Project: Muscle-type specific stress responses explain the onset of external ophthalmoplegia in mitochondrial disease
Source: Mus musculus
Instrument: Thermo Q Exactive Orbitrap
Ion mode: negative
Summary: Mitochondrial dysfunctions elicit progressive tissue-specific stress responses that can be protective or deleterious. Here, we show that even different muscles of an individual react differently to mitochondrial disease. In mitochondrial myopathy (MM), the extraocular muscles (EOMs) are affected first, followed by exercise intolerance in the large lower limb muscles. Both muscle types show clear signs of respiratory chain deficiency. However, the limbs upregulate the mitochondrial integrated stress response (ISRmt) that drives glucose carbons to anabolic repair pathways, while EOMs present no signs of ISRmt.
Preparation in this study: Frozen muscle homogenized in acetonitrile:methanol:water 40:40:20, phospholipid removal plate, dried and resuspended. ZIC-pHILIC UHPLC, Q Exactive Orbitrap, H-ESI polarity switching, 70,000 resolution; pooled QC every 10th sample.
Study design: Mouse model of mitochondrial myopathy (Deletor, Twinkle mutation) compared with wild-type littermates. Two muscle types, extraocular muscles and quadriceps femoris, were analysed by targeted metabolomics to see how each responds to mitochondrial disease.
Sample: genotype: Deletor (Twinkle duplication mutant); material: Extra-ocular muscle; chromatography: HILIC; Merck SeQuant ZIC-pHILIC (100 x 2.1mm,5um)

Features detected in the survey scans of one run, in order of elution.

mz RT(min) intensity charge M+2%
132.974 12.24 4.7e5 - -
78.959 12.26 1.7e6 - -
454.976 12.26 4.5e5 - -
425.081 12.30 6.0e5 - -
341.109 12.30 3.6e5 - -
86.025 12.30 2.5e5 - -
91.022 12.34 1.2e6 - -
565.048 12.34 8.9e5 - -
535.037 12.34 3.2e5 - -
98.967 12.38 2.5e5 - -
304.992 12.40 4.3e5 - -
208.018 12.40 4.2e5 - -
112.938 12.40 2.8e5 - -
176.936 12.41 1.3e6 - -
292.923 12.41 1.2e6 - -
207.015 12.45 4.8e6 - -
194.947 12.45 3.7e6 - -
61.006 12.45 3.3e6 - -
180.060 12.45 1.1e6 - -
115.040 12.45 3.2e5 - -
59.997 12.45 3.1e5 - -
62.013 12.45 2.5e5 - -
277.033 12.47 1.3e6 - -
199.170 12.47 1.8e5 - -
94.981 12.51 1.1e6 - -
358.003 12.51 2.9e5 - -
61.018 12.53 3.2e5 - -
401.061 12.55 2.8e6 1 -
362.051 12.55 2.4e6 - -
161.046 12.55 6.4e5 - -
227.202 12.55 3.9e5 - -
128.035 12.55 3.0e5 - -
357.000 12.57 2.9e6 - -
390.979 12.57 8.0e5 - -
391.981 12.57 4.3e5 - -
129.092 12.57 3.2e5 - -
563.114 12.59 2.1e6 1 -
665.216 12.59 7.5e5 1 -
394.985 12.59 6.9e5 - -
199.001 12.59 5.9e5 - -
467.045 12.59 3.9e5 - -
392.982 12.61 9.7e5 - -
519.052 12.63 2.6e6 1 -
285.073 12.63 1.9e6 - -
160.962 12.63 3.1e5 - -
115.040 12.63 2.7e5 - -
130.033 12.67 6.3e5 - -
151.038 12.69 1.7e6 2 -
286.076 12.69 3.3e5 - -
184.986 12.71 3.7e5 - -
91.649 12.71 2.1e5 - -
665.070 12.73 3.7e5 - -
489.076 12.73 2.8e5 - -
128.036 12.77 2.7e5 - -
305.069 12.79 6.4e5 - -
332.031 12.79 5.2e5 - -
611.148 12.83 1.4e6 1 -
84.009 12.85 1.3e6 - -
254.982 12.85 6.3e5 - -
59.985 12.87 3.4e5 - -
129.019 12.87 2.7e5 - -
87.045 12.87 2.3e5 - -
133.014 12.95 2.4e6 - -
209.030 12.95 1.1e6 - -
56.996 12.95 4.4e5 - -
61.005 12.99 3.9e6 - -
100.986 12.99 7.9e5 - -
74.025 13.05 3.1e5 - -
61.005 13.15 4.7e6 - -
60.998 13.15 2.0e6 - -
60.998 13.17 2.1e6 - -
165.040 13.17 6.1e5 - -
71.014 13.17 2.2e5 - -
143.071 13.17 2.0e5 - -
336.016 13.21 5.1e5 - -
138.971 13.31 8.1e5 - -
98.956 13.33 2.6e5 - -
173.009 13.34 4.7e6 1 -
196.923 13.34 4.1e5 - -
75.009 13.34 3.5e5 - -
194.928 13.37 3.5e6 - -
129.019 13.37 1.7e6 - -
216.909 13.37 4.3e5 - -
118.942 13.37 4.0e5 - -
116.960 13.37 2.2e5 - -
194.937 13.38 4.4e5 - -
213.078 13.38 2.9e5 - -
111.009 13.40 3.5e5 - -
175.025 13.46 2.2e5 - -
91.649 13.46 1.8e5 - -
116.960 13.48 2.2e5 - -
60.999 13.50 9.9e5 - -
60.021 13.54 3.0e5 - -
191.020 13.62 3.3e6 - -
237.124 13.62 3.4e5 - -
179.056 13.62 2.3e5 - -
61.006 13.64 4.2e6 - -
60.998 13.64 2.2e6 - -
60.988 13.64 2.0e6 - -
75.009 13.64 4.1e5 - -
